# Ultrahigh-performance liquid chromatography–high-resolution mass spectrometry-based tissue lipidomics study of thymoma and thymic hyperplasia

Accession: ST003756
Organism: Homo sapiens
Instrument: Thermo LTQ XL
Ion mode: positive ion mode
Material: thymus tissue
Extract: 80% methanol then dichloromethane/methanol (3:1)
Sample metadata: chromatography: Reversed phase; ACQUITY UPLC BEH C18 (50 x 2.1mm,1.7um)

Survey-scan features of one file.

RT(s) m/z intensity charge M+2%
487 508.580 1.7e4 - -
487 734.631 8.1e3 - -
487 753.562 3.6e3 - -
487 384.323 3.5e3 - -
487 151.096 3.3e3 - -
487 781.591 3.2e3 - -
487 818.519 2.9e3 - -
488 636.555 6.2e3 1 -
488 772.523 3.3e3 - -
488 145.017 3.1e3 - -
489 198.164 1.2e4 - -
489 756.550 1.1e4 - -
489 735.598 9.1e3 - -
489 338.334 7.8e3 - -
489 183.645 5.4e3 - -
489 850.536 3.0e3 - -
490 608.524 2.8e4 - -
490 384.336 1.5e4 1 -
490 429.392 9.1e3 - -
490 735.542 8.2e3 1 -
490 780.588 5.3e3 - -
490 798.599 5.1e3 - -
490 769.692 3.1e3 - -
491 734.640 5.4e3 - -
491 730.536 3.3e3 - -
491 386.761 3.3e3 - -
491 428.392 3.2e3 - -
492 242.175 8.1e3 - -
492 757.554 4.8e3 - -
492 734.653 3.5e3 - -
492 760.428 3.0e3 - -
492 613.479 2.9e3 - -
493 800.139 5.2e3 - -
493 966.358 5.0e3 - -
493 339.335 4.8e3 - -
493 193.973 3.5e3 - -
493 799.604 3.3e3 - -
493 158.118 3.2e3 - -
493 229.199 3.0e3 - -
493 384.315 3.0e3 - -
494 768.552 1.5e4 1 -
494 198.166 1.3e4 - -
494 200.037 9.3e3 - -
494 174.055 4.0e3 - -
494 495.232 3.4e3 - -
494 1068.773 3.0e3 - -
495 760.621 3.5e4 1 -
495 792.553 2.8e4 1 -
495 760.550 2.2e4 1 15
495 572.441 6.9e3 1 -
495 760.696 6.0e3 - -
495 612.187 4.8e3 - -
495 176.107 4.0e3 - -
495 749.528 3.9e3 - -
495 111.055 3.0e3 - -
496 760.559 3.7e4 1 -
496 384.337 1.4e4 - -
496 760.646 1.4e4 1 -
496 760.517 1.3e4 1 -
496 760.670 6.7e3 - -
496 844.535 6.6e3 - -
496 760.477 6.1e3 1 -
496 726.564 4.6e3 - -
496 761.508 4.4e3 - -
496 391.291 3.6e3 - -
496 200.042 3.5e3 - -
497 564.535 2.4e4 1 -
497 761.614 1.8e4 - -
497 768.688 9.4e3 - -
497 338.328 8.2e3 - -
497 399.769 7.7e3 - -
497 761.536 7.1e3 - -
497 761.637 6.9e3 - -
497 876.552 6.8e3 - -
497 352.321 3.8e3 - -
497 218.061 2.9e3 - -
498 789.668 9.3e3 1 -
498 190.149 8.8e3 - -
498 798.540 6.2e3 - -
498 429.494 6.1e3 - -
498 190.400 4.1e3 - -
498 780.060 4.0e3 - -
498 916.544 3.0e3 - -
498 609.593 2.9e3 - -
498 198.246 2.9e3 - -
499 782.566 2.8e4 1 -
499 273.494 5.7e3 - -
499 415.389 5.4e3 - -
499 944.540 4.8e3 - -
499 764.637 3.7e3 - -
499 849.560 3.3e3 - -
499 232.049 3.0e3 - -
500 429.499 6.5e3 - -
500 794.569 6.2e3 1 -
500 760.464 5.9e3 - -
500 760.722 5.6e3 - -
500 811.648 5.6e3 - -
500 716.521 5.2e3 - -
500 833.584 4.9e3 - -
500 202.653 4.8e3 - -
